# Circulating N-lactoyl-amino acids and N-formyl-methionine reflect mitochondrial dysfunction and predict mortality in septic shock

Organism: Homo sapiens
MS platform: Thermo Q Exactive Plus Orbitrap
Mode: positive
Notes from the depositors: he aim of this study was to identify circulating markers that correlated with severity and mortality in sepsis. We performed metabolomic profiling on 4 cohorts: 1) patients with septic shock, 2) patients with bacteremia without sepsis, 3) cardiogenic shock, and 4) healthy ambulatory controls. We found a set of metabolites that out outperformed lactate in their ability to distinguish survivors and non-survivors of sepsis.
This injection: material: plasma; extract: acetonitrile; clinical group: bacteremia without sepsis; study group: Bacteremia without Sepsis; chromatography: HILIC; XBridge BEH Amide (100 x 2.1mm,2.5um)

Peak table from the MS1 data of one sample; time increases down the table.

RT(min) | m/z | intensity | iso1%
3.88 | 290.106 | 3.3e4 | -
3.88 | 330.753 | 3.2e4 | -
3.88 | 134.060 | 2.9e4 | -
3.88 | 183.996 | 2.9e4 | -
3.88 | 244.118 | 2.7e4 | -
3.88 | 714.028 | 2.6e4 | -
3.88 | 139.025 | 2.6e4 | -
3.90 | 82.945 | 3.7e5 | -
3.90 | 125.071 | 1.9e5 | -
3.90 | 198.862 | 1.6e5 | -
3.90 | 196.865 | 1.5e5 | -
3.90 | 138.907 | 1.3e5 | -
3.90 | 256.821 | 1.2e5 | -
3.90 | 162.058 | 1.1e5 | -
3.90 | 98.919 | 9.8e4 | -
3.90 | 254.824 | 9.4e4 | -
3.90 | 140.904 | 8.7e4 | -
3.90 | 146.021 | 8.5e4 | -
3.90 | 222.076 | 8.5e4 | -
3.90 | 112.896 | 8.3e4 | -
3.90 | 345.003 | 7.9e4 | -
3.90 | 173.129 | 6.4e4 | -
3.90 | 272.795 | 5.6e4 | -
3.90 | 163.054 | 5.4e4 | -
3.90 | 172.072 | 5.3e4 | -
3.90 | 223.089 | 5.3e4 | -
3.90 | 347.961 | 4.9e4 | -
3.90 | 270.170 | 4.5e4 | -
3.90 | 270.798 | 4.0e4 | -
3.90 | 136.062 | 4.0e4 | -
3.90 | 349.958 | 3.9e4 | -
3.90 | 276.196 | 3.7e4 | -
3.90 | 212.839 | 3.6e4 | -
3.90 | 214.836 | 3.6e4 | -
3.90 | 217.068 | 3.0e4 | -
3.90 | 120.056 | 2.9e4 | -
3.90 | 482.229 | 2.8e4 | -
3.90 | 345.964 | 2.7e4 | -
3.90 | 722.978 | 2.7e4 | -
3.90 | 114.893 | 2.7e4 | -
3.90 | 724.975 | 2.6e4 | -
3.92 | 134.027 | 1.9e5 | -
3.92 | 430.317 | 1.4e5 | -
3.92 | 98.071 | 9.3e4 | -
3.92 | 88.022 | 8.2e4 | -
3.92 | 189.991 | 7.0e4 | -
3.92 | 200.859 | 4.8e4 | -
3.92 | 186.113 | 4.4e4 | -
3.92 | 168.066 | 3.6e4 | -
3.92 | 352.916 | 3.0e4 | -
3.92 | 274.792 | 2.8e4 | -
3.94 | 173.165 | 3.6e4 | -
3.94 | 327.008 | 3.3e4 | -
3.94 | 367.094 | 3.1e4 | -
3.94 | 339.038 | 3.1e4 | -
3.94 | 172.133 | 3.0e4 | -
3.94 | 313.101 | 3.0e4 | -
3.96 | 568.348 | 1.2e5 | -
3.96 | 178.036 | 3.2e4 | -
3.96 | 185.129 | 2.9e4 | -
3.98 | 174.113 | 9.5e4 | -
3.98 | 99.092 | 5.9e4 | -
3.98 | 216.077 | 4.0e4 | -
3.98 | 323.160 | 3.1e4 | -
4.00 | 73.076 | 1.6e5 | -
4.00 | 107.967 | 6.3e4 | -
4.00 | 97.076 | 4.8e4 | -
4.00 | 136.048 | 2.9e4 | -
4.00 | 164.071 | 2.6e4 | -
4.00 | 195.088 | 2.5e4 | -
4.03 | 307.020 | 3.6e5 | -
4.03 | 244.154 | 2.9e5 | 11
4.03 | 104.992 | 2.6e5 | -
4.03 | 309.017 | 1.0e5 | -
4.03 | 176.038 | 7.6e4 | -
4.03 | 128.954 | 7.1e4 | -
4.05 | 265.035 | 3.0e5 | -
4.05 | 199.001 | 2.7e5 | -
4.05 | 130.065 | 2.5e5 | -
4.05 | 533.091 | 1.2e5 | -
4.05 | 200.997 | 9.4e4 | -
4.05 | 491.106 | 8.5e4 | -
4.05 | 219.170 | 3.7e4 | -
4.05 | 195.121 | 3.7e4 | -
4.05 | 162.130 | 3.5e4 | -
4.05 | 109.076 | 2.8e4 | -
4.05 | 163.133 | 2.8e4 | -
4.07 | 475.133 | 6.5e5 | 20
4.07 | 431.169 | 4.9e5 | 23
4.07 | 701.204 | 3.8e5 | 40
4.07 | 157.076 | 3.5e5 | -
4.07 | 679.222 | 2.4e5 | 39
4.07 | 158.084 | 1.1e5 | -
4.07 | 360.131 | 6.3e4 | -
4.07 | 157.975 | 4.3e4 | -
4.09 | 107.049 | 7.9e5 | -
4.09 | 132.081 | 7.4e5 | 12
4.09 | 206.095 | 4.3e5 | -
4.09 | 291.031 | 3.5e5 | -
4.09 | 170.060 | 2.9e5 | -
4.09 | 143.073 | 2.0e5 | -
4.09 | 117.057 | 1.9e5 | -
4.09 | 333.078 | 1.7e5 | -
4.09 | 271.075 | 1.6e5 | -
4.09 | 353.170 | 1.6e5 | -
4.09 | 189.068 | 1.6e5 | -
4.09 | 219.076 | 1.4e5 | -
4.09 | 293.057 | 1.4e5 | -
4.09 | 607.312 | 1.3e5 | -
4.09 | 235.071 | 1.2e5 | -
4.09 | 338.150 | 1.2e5 | -
4.09 | 138.013 | 1.1e5 | -
4.09 | 228.076 | 9.8e4 | -
4.09 | 463.085 | 9.7e4 | -
4.09 | 221.092 | 9.4e4 | -
4.09 | 160.076 | 9.4e4 | -
4.09 | 135.003 | 8.7e4 | -
4.09 | 608.315 | 8.5e4 | -
4.09 | 142.065 | 8.4e4 | -
4.09 | 305.186 | 7.2e4 | -
4.09 | 131.068 | 5.1e4 | -
4.09 | 402.237 | 3.9e4 | -
4.11 | 453.151 | 4.1e5 | 26
4.11 | 77.038 | 3.8e5 | -
4.11 | 359.112 | 3.2e5 | -
4.11 | 456.213 | 2.8e5 | 22
4.11 | 144.102 | 2.7e5 | -
4.11 | 303.170 | 2.3e5 | -
4.11 | 375.086 | 1.5e5 | -
4.11 | 119.073 | 1.5e5 | -
4.11 | 79.054 | 1.4e5 | -
4.11 | 662.193 | 1.4e5 | -
4.11 | 609.327 | 1.3e5 | -
4.11 | 218.092 | 1.2e5 | -
4.11 | 105.070 | 1.2e5 | -
4.11 | 358.115 | 1.1e5 | -
4.11 | 156.077 | 1.0e5 | -
4.11 | 288.086 | 1.0e5 | -
4.11 | 290.035 | 9.2e4 | -
4.11 | 115.075 | 9.1e4 | -
4.11 | 307.144 | 8.4e4 | -
4.11 | 782.566 | 8.2e4 | -
4.11 | 170.092 | 8.0e4 | -
4.11 | 134.118 | 8.0e4 | -
4.11 | 199.180 | 7.0e4 | -
4.11 | 224.095 | 6.6e4 | -
4.11 | 494.080 | 6.3e4 | -
4.11 | 279.159 | 6.0e4 | -
4.11 | 128.933 | 5.4e4 | -
4.11 | 98.096 | 5.3e4 | -
4.11 | 117.066 | 5.0e4 | -
4.11 | 786.600 | 4.5e4 | -
4.12 | 190.086 | 7.4e5 | -
4.12 | 207.113 | 4.2e5 | -
4.12 | 121.078 | 3.9e5 | -
4.12 | 436.122 | 3.3e5 | -
4.12 | 102.046 | 2.0e5 | -
4.12 | 148.076 | 1.8e5 | -
4.12 | 121.065 | 1.6e5 | -
4.12 | 104.062 | 1.2e5 | -
4.12 | 74.024 | 1.2e5 | -
4.12 | 334.137 | 7.9e4 | -
4.12 | 282.027 | 7.6e4 | -
4.12 | 431.182 | 6.5e4 | -
4.12 | 446.135 | 6.5e4 | -
4.12 | 178.122 | 6.1e4 | -
4.12 | 528.198 | 5.7e4 | -
4.12 | 759.571 | 5.7e4 | -
4.12 | 147.113 | 4.8e4 | -
4.12 | 462.089 | 4.6e4 | -
4.12 | 112.087 | 3.4e4 | -
4.14 | 247.048 | 6.9e5 | -
4.14 | 136.076 | 5.9e5 | -
4.14 | 397.111 | 4.4e5 | 15
4.14 | 85.028 | 3.8e5 | -
4.14 | 234.167 | 2.4e5 | -
4.14 | 321.181 | 2.0e5 | -
4.14 | 163.086 | 1.9e5 | -
4.14 | 281.113 | 1.7e5 | -
4.14 | 623.182 | 1.7e5 | -
4.14 | 303.095 | 1.7e5 | -
4.14 | 236.171 | 1.4e5 | -
4.14 | 233.152 | 1.3e5 | -
4.14 | 173.081 | 1.3e5 | -
4.14 | 501.198 | 1.2e5 | -
4.14 | 257.155 | 1.2e5 | -
4.14 | 584.171 | 1.2e5 | -
4.14 | 175.119 | 1.1e5 | -
4.14 | 174.055 | 1.1e5 | -
4.14 | 380.256 | 1.1e5 | -
4.14 | 479.127 | 1.0e5 | -
4.14 | 188.049 | 1.0e5 | -
4.14 | 601.200 | 1.0e5 | -
4.14 | 194.102 | 9.9e4 | -
4.14 | 668.399 | 9.7e4 | -
4.14 | 71.049 | 7.5e4 | -
4.14 | 294.136 | 7.1e4 | -
4.14 | 307.005 | 7.1e4 | -
4.14 | 244.063 | 6.8e4 | -
4.14 | 378.240 | 6.7e4 | -
